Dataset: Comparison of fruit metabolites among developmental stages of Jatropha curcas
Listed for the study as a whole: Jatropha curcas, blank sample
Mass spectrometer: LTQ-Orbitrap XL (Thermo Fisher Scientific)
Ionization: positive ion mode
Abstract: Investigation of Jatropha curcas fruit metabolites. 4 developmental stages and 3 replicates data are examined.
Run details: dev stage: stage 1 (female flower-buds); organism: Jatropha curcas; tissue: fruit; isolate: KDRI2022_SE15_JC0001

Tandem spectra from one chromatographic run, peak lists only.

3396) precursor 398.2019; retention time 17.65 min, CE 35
> 50 % at m/z 219.1178, 294.9742.
15–50 % at m/z 162.9252, 201.1257, 231.1935, 248.9127, 294.3117, 312.8401.
4–15 % at m/z 144.9972, 165.1339, 180.2178, 180.9887, 183.0773, 189.1098, 195.1223, 213.1204, 258.9102, 266.0447, 277.0622, 285.0922, 374.9840, 380.9173.

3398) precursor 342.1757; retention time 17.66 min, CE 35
> 50 % at m/z 162.9287.
4–15 % at m/z 117.0953.
≤ 4 % at m/z 127.0639.

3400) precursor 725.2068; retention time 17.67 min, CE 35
> 50 % at m/z 289.0982, 435.0163, 579.0251.
15–50 % at m/z 271.1225, 375.2133, 409.1407, 417.0511, 427.0739, 437.0499, 555.0375, 573.0563.
4–15 % at m/z 247.1080, 285.0910, 301.1547, 313.1121, 357.2239, 393.1097, 398.9502, 411.2119, 536.9930, 578.3689, 706.9814.

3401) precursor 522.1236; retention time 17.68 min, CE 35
> 50 % at m/z 352.0341.
15–50 % at m/z 208.0719, 333.9548.
4–15 % at m/z 351.3701, 503.9559.
≤ 4 % at m/z 162.1718, 190.1145.

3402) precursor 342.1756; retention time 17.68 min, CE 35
> 50 % at m/z 162.8792.
4–15 % at m/z 117.0207, 323.1793.
≤ 4 % at m/z 127.1393.

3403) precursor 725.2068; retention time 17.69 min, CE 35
> 50 % at m/z 289.0586, 435.0081, 578.9932.
15–50 % at m/z 271.0922, 375.1528, 417.0737, 426.9640, 436.0229, 437.0231, 554.9981, 572.9940, 580.0344.
4–15 % at m/z 285.1146, 290.0503, 301.0856, 313.1627, 357.1310, 393.0527, 399.0363, 409.0476, 411.1638, 706.9635.

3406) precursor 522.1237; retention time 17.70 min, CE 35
> 50 % at m/z 351.9293.
15–50 % at m/z 208.0567, 333.9698.
4–15 % at m/z 504.0915.
≤ 4 % at m/z 162.0885, 190.0913.

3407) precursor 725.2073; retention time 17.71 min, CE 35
> 50 % at m/z 289.1850, 434.9923, 578.9371.
15–50 % at m/z 271.1799, 375.1668, 417.0878, 426.9945, 437.0040, 555.1400, 572.9388.
4–15 % at m/z 261.1855, 285.1498, 291.0992, 301.0831, 313.0503, 355.0850, 357.1577, 399.1542, 409.1627, 411.0927, 536.9532, 706.9669.

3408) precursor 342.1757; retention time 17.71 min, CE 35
> 50 % at m/z 162.9080.
4–15 % at m/z 117.0303, 323.2032.
≤ 4 % at m/z 127.1433.

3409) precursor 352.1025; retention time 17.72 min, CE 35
> 50 % at m/z 208.0428, 333.9518.
4–15 % at m/z 162.1051, 190.1115, 279.9938, 315.9191.
≤ 4 % at m/z 262.0909.

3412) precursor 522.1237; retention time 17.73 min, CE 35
> 50 % at m/z 351.9433.
15–50 % at m/z 208.1130, 333.9891.
4–15 % at m/z 503.9676.
≤ 4 % at m/z 162.0902, 189.9922.

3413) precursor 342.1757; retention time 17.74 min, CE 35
> 50 % at m/z 162.9018.
15–50 % at m/z 323.1642.
4–15 % at m/z 117.0123.
≤ 4 % at m/z 118.1091, 127.1516.

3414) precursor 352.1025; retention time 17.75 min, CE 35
> 50 % at m/z 208.0742, 334.0616.
15–50 % at m/z 190.0809.
4–15 % at m/z 162.0601, 280.0140, 315.8999.
≤ 4 % at m/z 262.0855.

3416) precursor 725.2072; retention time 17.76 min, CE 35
> 50 % at m/z 289.1461, 435.1156, 578.9905.
15–50 % at m/z 271.1237, 375.2662, 409.0230, 411.0976, 417.1714, 427.0735, 434.4877, 436.8783, 554.9916, 572.9236.
4–15 % at m/z 285.1202, 291.0695, 300.9722, 313.1531, 381.0768, 398.9845, 536.9890, 706.4282, 707.1917.

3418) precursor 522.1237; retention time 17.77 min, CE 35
> 50 % at m/z 351.9608.
15–50 % at m/z 208.1043, 333.9965.
4–15 % at m/z 504.0989.
≤ 4 % at m/z 162.1374, 190.0413.

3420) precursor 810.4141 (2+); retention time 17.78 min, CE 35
> 50 % at m/z 680.1136, 736.3239, 737.0114.
15–50 % at m/z 722.5903, 788.0257, 801.7676, 1164.4142, 1165.4558.
4–15 % at m/z 665.8156, 666.5774, 681.0724, 728.0915, 738.0062, 789.1694, 793.1251, 794.0511, 994.4435, 1065.4720, 1066.3997, 1166.5105, 1221.5120, 1222.5005.

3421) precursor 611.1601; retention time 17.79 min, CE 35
> 50 % at m/z 397.2393, 448.2097, 593.1053.
15–50 % at m/z 449.2185, 491.0430, 545.0308, 575.0200, 577.2515, 594.1738.
4–15 % at m/z 195.0835, 236.1641, 365.2531, 368.2087, 398.3086, 431.1321, 436.0959, 515.0416, 546.0514, 557.0997, 578.2578, 592.4559.
≤ 4 % at m/z 576.1417.

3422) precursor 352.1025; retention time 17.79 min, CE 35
> 50 % at m/z 208.0489, 334.0285.
15–50 % at m/z 190.0784.
4–15 % at m/z 162.0506, 262.1021, 280.0187, 315.9674.
≤ 4 % at m/z 311.2437.

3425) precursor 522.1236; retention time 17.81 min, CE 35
> 50 % at m/z 351.9368.
15–50 % at m/z 208.0991, 333.9453.
4–15 % at m/z 503.2263, 504.1205.
≤ 4 % at m/z 162.1523, 190.0999.

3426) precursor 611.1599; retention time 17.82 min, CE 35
> 50 % at m/z 397.1677, 448.2032, 593.0953.
15–50 % at m/z 195.0744, 398.2333, 449.2307, 491.1078, 545.0721, 577.2879, 594.0972.
4–15 % at m/z 236.1169, 365.2357, 368.2239, 431.1274, 436.1547, 450.2416, 515.0283, 546.0388, 557.0417, 575.0367, 578.2802, 592.4219.

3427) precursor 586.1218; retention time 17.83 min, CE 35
> 50 % at m/z 423.9947.
4–15 % at m/z 406.8602.
≤ 4 % at m/z 335.0338, 567.9643.

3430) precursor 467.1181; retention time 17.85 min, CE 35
> 50 % at m/z 305.0671.
4–15 % at m/z 448.4711, 449.1091.
≤ 4 % at m/z 153.0430, 237.1454, 287.0769, 347.0926, 447.1357.

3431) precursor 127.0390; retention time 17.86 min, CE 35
> 50 % at m/z 98.9901.
15–50 % at m/z 109.0003.
4–15 % at m/z 84.9772, 100.1011.
≤ 4 % at m/z 81.0918.

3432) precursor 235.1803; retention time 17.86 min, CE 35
> 50 % at m/z 86.0692, 166.0758.
15–50 % at m/z 87.0890.
4–15 % at m/z 151.0371.
≤ 4 % at m/z 221.0887.

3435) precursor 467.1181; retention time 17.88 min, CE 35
> 50 % at m/z 305.0572.
4–15 % at m/z 448.5036, 449.1159.
≤ 4 % at m/z 153.1094, 286.9891, 347.0493, 431.0332.

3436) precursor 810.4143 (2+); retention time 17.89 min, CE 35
> 50 % at m/z 680.0936, 736.3627, 737.0627.
15–50 % at m/z 788.0579, 801.8973, 1164.4150, 1165.5627.
4–15 % at m/z 665.8375, 666.5858, 680.9056, 681.5654, 722.3815, 723.0834, 738.0120, 788.9952, 793.6177, 994.4135, 1065.4349, 1066.4742, 1166.5715, 1221.4299, 1222.5398.

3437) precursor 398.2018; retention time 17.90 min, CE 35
> 50 % at m/z 294.8455.
15–50 % at m/z 248.8206, 259.0688.
4–15 % at m/z 163.0745, 201.0868, 231.0503, 276.8069, 312.2627, 312.9091, 380.7257.
≤ 4 % at m/z 145.0087, 241.0904, 248.0753, 379.7060.

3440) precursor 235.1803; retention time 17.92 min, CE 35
> 50 % at m/z 86.0701.
4–15 % at m/z 87.0645, 166.1013.

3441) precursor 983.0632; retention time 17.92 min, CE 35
> 50 % at m/z 502.9874.
15–50 % at m/z 337.0219, 438.9919, 458.9894, 463.0110, 476.9666, 484.9728, 503.9781, 629.0414, 964.8735.
4–15 % at m/z 303.1205, 311.1349, 313.1156, 339.0219, 383.1168, 411.0237, 441.0641, 466.9672, 478.0581, 485.9775, 946.8516, 965.9812.

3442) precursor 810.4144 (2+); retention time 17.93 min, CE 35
> 50 % at m/z 680.2082, 736.7953, 802.2958.
15–50 % at m/z 680.9726, 737.5333, 788.3094, 1165.4846.
4–15 % at m/z 666.2196, 667.0720, 722.8384, 723.5168, 788.9824, 793.9995, 994.5217, 1065.4989, 1066.4921, 1164.4055, 1166.5585, 1221.5833, 1222.5262.
≤ 4 % at m/z 308.3936, 728.2771.

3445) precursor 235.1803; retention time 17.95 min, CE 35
> 50 % at m/z 86.0350.
4–15 % at m/z 87.0550, 166.0607.

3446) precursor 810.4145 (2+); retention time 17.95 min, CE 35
> 50 % at m/z 736.6006.
15–50 % at m/z 679.8947, 680.6401, 737.6252, 801.8281, 1164.4240.
4–15 % at m/z 665.8325, 666.4515, 722.6347, 787.7573, 788.4266, 793.2710, 802.5919, 1065.4293, 1066.4504, 1165.4387, 1221.4735, 1222.5520.
≤ 4 % at m/z 728.0783, 789.0829, 994.3913, 1166.4612.

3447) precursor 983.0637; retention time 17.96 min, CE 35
> 50 % at m/z 503.0366.
15–50 % at m/z 337.1318, 439.0486, 463.0688, 476.9849, 484.9882, 628.9966, 964.8365.
4–15 % at m/z 303.0864, 311.0541, 313.0610, 339.0557, 367.1179, 382.9733, 385.1433, 411.0664, 412.9983, 441.0360, 459.1278, 466.9788, 611.0737, 946.9061.

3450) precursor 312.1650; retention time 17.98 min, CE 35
> 50 % at m/z 294.8869.
15–50 % at m/z 294.2026.
4–15 % at m/z 151.0380, 162.8900.
≤ 4 % at m/z 144.9561, 284.0641.

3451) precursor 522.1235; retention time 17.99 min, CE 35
> 50 % at m/z 334.0538, 352.0508.
15–50 % at m/z 208.0405.
4–15 % at m/z 162.0719, 190.0210, 316.1525, 503.9518.
≤ 4 % at m/z 350.7328.

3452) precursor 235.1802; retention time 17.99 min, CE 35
> 50 % at m/z 86.0624, 166.1097.
15–50 % at m/z 87.0675.
4–15 % at m/z 151.0700.
≤ 4 % at m/z 221.0753.

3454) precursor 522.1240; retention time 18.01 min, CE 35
> 50 % at m/z 333.9544, 351.9993.
15–50 % at m/z 208.1272.
4–15 % at m/z 162.0367, 190.0501, 316.1072, 351.3667, 504.0727.
≤ 4 % at m/z 485.8920, 503.3910.

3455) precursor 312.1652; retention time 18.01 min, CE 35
> 50 % at m/z 294.8767.
15–50 % at m/z 294.0682.
4–15 % at m/z 162.8904.
≤ 4 % at m/z 151.0431, 266.1149, 284.0776.

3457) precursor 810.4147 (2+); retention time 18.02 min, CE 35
> 50 % at m/z 736.3657, 737.1392.
15–50 % at m/z 666.6075, 679.8611, 680.5434, 802.0854, 1164.4502, 1165.5316.
4–15 % at m/z 665.7917, 681.5428, 722.3796, 723.0200, 787.7948, 788.5825, 793.6348, 801.4713, 994.3757, 1065.4148, 1066.4408, 1166.5060, 1221.4592, 1222.4778.

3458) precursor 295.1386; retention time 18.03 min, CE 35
> 50 % at m/z 144.9635, 163.0505, 259.0105.
15–50 % at m/z 126.8995, 132.9482, 277.2217.
4–15 % at m/z 85.0697, 96.9906, 105.0245, 109.1051, 115.0602, 150.9874, 165.0842, 166.1310, 230.9536, 241.1413, 249.1413, 258.2598, 286.2806.
≤ 4 % at m/z 120.1328, 267.1790, 278.1788.

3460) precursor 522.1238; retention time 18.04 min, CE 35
> 50 % at m/z 333.9900, 351.9130.
15–50 % at m/z 208.0096.
4–15 % at m/z 162.1375, 189.9696, 503.9369.
≤ 4 % at m/z 298.1348, 316.1117.

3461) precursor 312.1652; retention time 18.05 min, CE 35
> 50 % at m/z 294.8838.
15–50 % at m/z 294.2156.
4–15 % at m/z 162.9878, 266.1717.
≤ 4 % at m/z 151.1382, 165.0656, 271.1781, 284.0848.

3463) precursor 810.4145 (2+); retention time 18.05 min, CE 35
> 50 % at m/z 736.2839, 737.0956.
15–50 % at m/z 679.8254, 680.4713, 722.5760, 787.8636, 802.1066, 1164.4445, 1165.5198.
4–15 % at m/z 665.8083, 666.5279, 681.4565, 723.4745, 788.5370, 793.6662, 801.4952, 994.3339, 1065.4219, 1066.4296, 1166.4958, 1221.4075, 1222.5564.

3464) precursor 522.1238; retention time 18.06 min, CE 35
> 50 % at m/z 333.9015, 335.0106, 505.0695.
15–50 % at m/z 189.9089, 208.1357, 209.0827, 352.1943, 353.1362, 469.1545.
4–15 % at m/z 190.8889, 231.1517, 317.1341, 335.8001, 337.2369, 338.1190, 375.2571, 390.9372, 407.3163, 503.9866, 505.6852, 506.3609, 513.5573.

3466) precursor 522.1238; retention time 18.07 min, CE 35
> 50 % at m/z 333.9308, 352.0520.
15–50 % at m/z 208.0439.
4–15 % at m/z 162.0886, 190.0109, 316.0101, 351.3299, 504.0616.
≤ 4 % at m/z 206.1029, 503.4120.

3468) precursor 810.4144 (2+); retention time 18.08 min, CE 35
> 50 % at m/z 680.0029, 736.3343, 737.0887.
15–50 % at m/z 666.0869, 681.0344, 722.6141, 788.0610, 801.8628, 1164.4600, 1165.4749.
4–15 % at m/z 667.0326, 723.5009, 727.7401, 738.0196, 789.0919, 793.6489, 994.3987, 1065.4507, 1066.4900, 1166.5166, 1221.5095, 1222.6169.

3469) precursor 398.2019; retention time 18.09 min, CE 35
> 50 % at m/z 219.0119, 294.8269.
15–50 % at m/z 201.1019, 248.9088, 258.8545.
4–15 % at m/z 153.1363, 163.0099, 165.0719, 183.1299, 231.0865, 258.2362, 265.9375, 312.7604, 380.2685, 380.9554.
≤ 4 % at m/z 114.9932, 150.0403, 181.0008, 189.1206, 213.0281, 362.9773, 379.0821.

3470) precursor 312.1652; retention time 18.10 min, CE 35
> 50 % at m/z 294.7794.
15–50 % at m/z 266.1307, 284.0776.
4–15 % at m/z 165.1249, 246.2198, 248.0901, 269.9847, 271.1590.
≤ 4 % at m/z 162.9337, 204.0515, 289.0822, 302.7879.

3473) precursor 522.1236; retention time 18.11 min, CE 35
> 50 % at m/z 333.9573, 351.9415.
15–50 % at m/z 208.0118.
4–15 % at m/z 162.1365, 190.0751, 504.0079.
≤ 4 % at m/z 206.1624, 316.0365, 503.1216.

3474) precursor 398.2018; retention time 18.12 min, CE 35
> 50 % at m/z 218.9848, 294.8909.
15–50 % at m/z 200.9650, 249.0689, 258.7470.
4–15 % at m/z 153.1159, 163.1046, 165.1413, 183.0404, 213.0835, 231.1165, 313.0098, 380.1662, 380.8913.
≤ 4 % at m/z 145.0586, 150.0032, 189.1122, 195.1786, 265.9470, 312.3745, 362.8732, 379.1034.

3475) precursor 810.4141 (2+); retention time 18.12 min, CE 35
> 50 % at m/z 680.0669, 736.5598.
15–50 % at m/z 722.7861, 737.5321, 1164.4708.
4–15 % at m/z 665.8993, 666.5388, 681.0646, 787.7974, 788.4783, 793.5125, 801.7807, 1065.4695, 1066.4783, 1165.5098, 1221.5188, 1222.5166.
≤ 4 % at m/z 308.2271, 456.2414, 728.1253, 994.3702, 1166.5251.

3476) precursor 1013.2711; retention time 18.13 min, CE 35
> 50 % at m/z 576.9478, 579.1246, 722.6931, 725.0980, 843.1104, 860.6190, 867.1946.
15–50 % at m/z 407.2917, 433.2548, 434.8017, 553.1498, 556.9011, 559.0836, 699.2373, 705.0442, 715.1650, 717.0074, 866.3846, 869.3025, 886.9170, 888.1926, 994.7803.

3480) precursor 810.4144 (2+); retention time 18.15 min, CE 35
> 50 % at m/z 680.0991, 736.3914, 737.0311.
15–50 % at m/z 666.0452, 788.0381, 801.8618, 1164.4734, 1165.4752.
4–15 % at m/z 667.0311, 681.0981, 722.3672, 723.1010, 727.6136, 737.9362, 788.9147, 793.5958, 994.3872, 1065.4772, 1066.4712, 1166.5116, 1221.4675, 1222.5354.

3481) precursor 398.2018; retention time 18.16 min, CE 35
> 50 % at m/z 218.9936, 294.8745.
15–50 % at m/z 200.9737, 248.9294, 258.9035.
4–15 % at m/z 153.1154, 163.1037, 165.1089, 183.0317, 231.0059, 236.9275, 265.9521, 312.8991, 362.7628, 379.1424, 380.2650, 381.0159.
≤ 4 % at m/z 212.9918, 240.9018, 312.2109, 353.2562, 388.8110.

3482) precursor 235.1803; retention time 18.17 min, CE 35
> 50 % at m/z 86.0398, 166.0683.
15–50 % at m/z 87.0880.
4–15 % at m/z 151.0347.
≤ 4 % at m/z 221.0636.

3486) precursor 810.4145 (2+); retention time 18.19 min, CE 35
> 50 % at m/z 736.5922.
15–50 % at m/z 679.7972, 680.4134, 737.6058, 1164.4694.
4–15 % at m/z 666.0571, 681.1005, 722.6262, 728.0288, 787.9424, 788.6946, 793.1361, 801.7567, 994.3052, 1065.4316, 1066.4347, 1165.5059, 1221.4866, 1222.5901.
≤ 4 % at m/z 667.0765, 793.9277, 1166.4497.

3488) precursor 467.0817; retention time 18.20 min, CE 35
> 50 % at m/z 153.0116, 449.1578.
15–50 % at m/z 297.0208.
4–15 % at m/z 171.1358, 233.0019, 237.0470, 261.0303, 279.1801.

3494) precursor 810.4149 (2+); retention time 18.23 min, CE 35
> 50 % at m/z 680.0460, 736.5529.
15–50 % at m/z 666.0414, 722.6465, 788.0510, 801.7653, 1164.4396.
4–15 % at m/z 681.0668, 737.4052, 793.1512, 802.4118, 994.2664, 1065.4255, 1066.4290, 1165.4905, 1221.5010, 1222.5269.
≤ 4 % at m/z 456.2558, 727.7987, 788.8854, 794.1308, 1166.4756.

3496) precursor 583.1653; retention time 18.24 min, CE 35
> 50 % at m/z 547.1437, 565.0597.
4–15 % at m/z 529.0817.
≤ 4 % at m/z 445.0961, 463.0032, 474.9932.

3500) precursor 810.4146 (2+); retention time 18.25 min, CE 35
> 50 % at m/z 680.4676, 736.3823, 736.9916, 801.7968.
15–50 % at m/z 665.8242, 679.8308, 723.0786, 788.0302, 802.4905, 1065.4128, 1164.4069, 1165.4786.
4–15 % at m/z 308.1630, 666.5330, 722.3583, 727.8154, 788.8566, 793.5179, 994.3904, 1066.3900, 1221.5132, 1222.5571.
